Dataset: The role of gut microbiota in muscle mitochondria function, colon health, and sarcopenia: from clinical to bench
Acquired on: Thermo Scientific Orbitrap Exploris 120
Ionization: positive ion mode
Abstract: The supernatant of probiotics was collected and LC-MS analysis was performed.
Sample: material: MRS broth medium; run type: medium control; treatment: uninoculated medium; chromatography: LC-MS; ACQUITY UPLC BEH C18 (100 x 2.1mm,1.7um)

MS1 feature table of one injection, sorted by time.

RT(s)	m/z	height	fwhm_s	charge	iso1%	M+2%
171	74.9	1.0e6	3	-	-	-
171	825.8	1.0e6	5	1	54	-
171	811.8	9.3e5	5	-	-	-
171	855.5	8.9e5	5	-	-	-
171	840.8	8.8e5	6	-	-	-
171	187.1	8.4e5	3	-	-	-
171	841.2	7.9e5	5	-	-	-
171	444.2	7.5e5	3	-	-	-
171	514.3	6.7e5	5	1	29	-
171	324.1	6.6e5	5	-	-	-
171	223.1	6.4e5	3	-	-	-
171	184.1	6.3e5	3	-	-	-
171	150.1	6.1e6	4	1	5	4
171	391.2	3.5e6	5	1	18	-
171	856.9	2.5e6	3	-	-	-
171	842.5	2.1e6	3	-	-	-
171	856.5	1.9e6	4	1	42	-
171	218.1	1.8e6	3	-	-	-
171	285.1	1.1e6	5	-	-	-
171	840.5	7.1e5	7	-	-	-
171	208.2	7.0e5	4	-	-	-
171	855.8	5.3e5	5	-	-	-
172	871.5	2.1e6	4	1	18	-
172	871.2	1.6e6	3	1	48	-
172	857.2	1.6e6	3	-	-	-
172	886.2	1.5e6	3	-	-	-
172	197.1	1.4e6	4	-	-	-
172	871.9	1.3e6	4	-	-	-
172	885.9	1.3e6	3	1	47	-
172	202.1	1.0e6	7	-	-	-
172	886.5	9.3e5	3	-	-	-
172	870.2	5.5e5	5	-	-	-
173	427.2	2.1e6	4	-	-	-
173	428.2	1.5e6	3	-	-	-
173	900.9	9.0e5	3	-	-	-
173	900.5	8.9e5	3	1	56	-
173	680.2	5.6e5	3	-	-	-
173	138.1	5.8e6	3	-	-	-
173	305.1	5.6e6	4	1	17	-
173	139.1	5.3e6	3	-	-	-
173	286.2	2.6e6	4	-	-	-
173	421.3	1.4e6	3	-	-	-
173	915.6	1.0e6	3	-	-	-
173	915.2	6.6e5	3	1	52	-
173	441.2	6.4e5	3	-	-	-
173	165.1	6.0e5	9	-	-	-
173	929.9	5.3e5	2	1	47	-
173	901.2	5.3e5	5	-	-	-
174	311.1	4.9e6	3	1	21	9
174	116.1	3.7e6	3	-	-	-
174	204.0	1.3e6	5	-	-	-
174	233.2	1.2e6	3	-	-	-
174	1122.6	1.2e6	3	1	60	-
174	327.1	7.3e5	3	-	-	-
174	449.2	6.0e5	5	-	-	-
174	407.2	6.0e5	3	-	-	-
174	162.1	5.7e5	9	-	-	-
175	268.1	8.7e6	3	1	17	-
175	211.1	7.5e6	3	-	-	-
175	289.1	7.1e6	5	-	-	-
175	315.2	5.5e6	3	-	-	-
175	287.2	3.8e6	4	1	21	-
175	330.2	2.8e6	3	-	-	-
175	299.1	2.5e6	3	-	-	-
175	1100.6	2.3e6	3	1	69	27
175	430.3	2.2e6	3	-	-	-
175	452.2	1.9e6	3	-	-	-
175	277.1	1.8e6	3	-	-	-
175	284.1	1.7e6	3	-	-	-
175	425.2	1.4e6	3	-	-	-
175	225.1	1.3e6	3	-	-	-
175	465.3	5.7e5	4	-	-	-
175	259.1	5.5e5	6	-	-	-
175	255.1	5.9e6	3	-	-	-
175	349.2	3.5e6	3	-	-	-
175	171.1	2.9e6	3	1	12	-
175	561.8	1.9e6	3	1	40	-
175	562.3	1.5e6	3	1	24	-
175	565.3	9.6e5	3	1	14	14
175	342.2	9.5e5	5	-	-	-
175	195.1	9.2e5	5	-	-	-
175	442.3	7.1e5	11	-	-	-
175	236.1	5.4e5	6	-	-	-
175	273.1	5.4e5	3	-	-	-
175	412.2	5.4e5	3	-	-	-
176	470.3	7.0e6	5	1	24	-
176	320.2	5.1e6	6	1	13	-
176	282.1	4.4e6	5	1	20	-
176	403.2	3.4e6	3	1	24	9
176	385.2	2.9e6	5	1	22	-
176	282.6	1.4e6	2	-	-	-
176	543.3	1.4e6	3	1	23	17
176	361.2	1.3e6	8	-	-	-
176	407.3	1.3e6	3	1	22	-
176	192.1	1.1e6	2	-	-	-
176	295.2	1.0e6	4	-	-	-
176	476.2	8.2e5	3	-	-	-
176	475.3	7.7e5	5	-	-	-
176	415.3	6.9e5	5	-	-	-
176	370.1	6.4e5	5	-	-	-
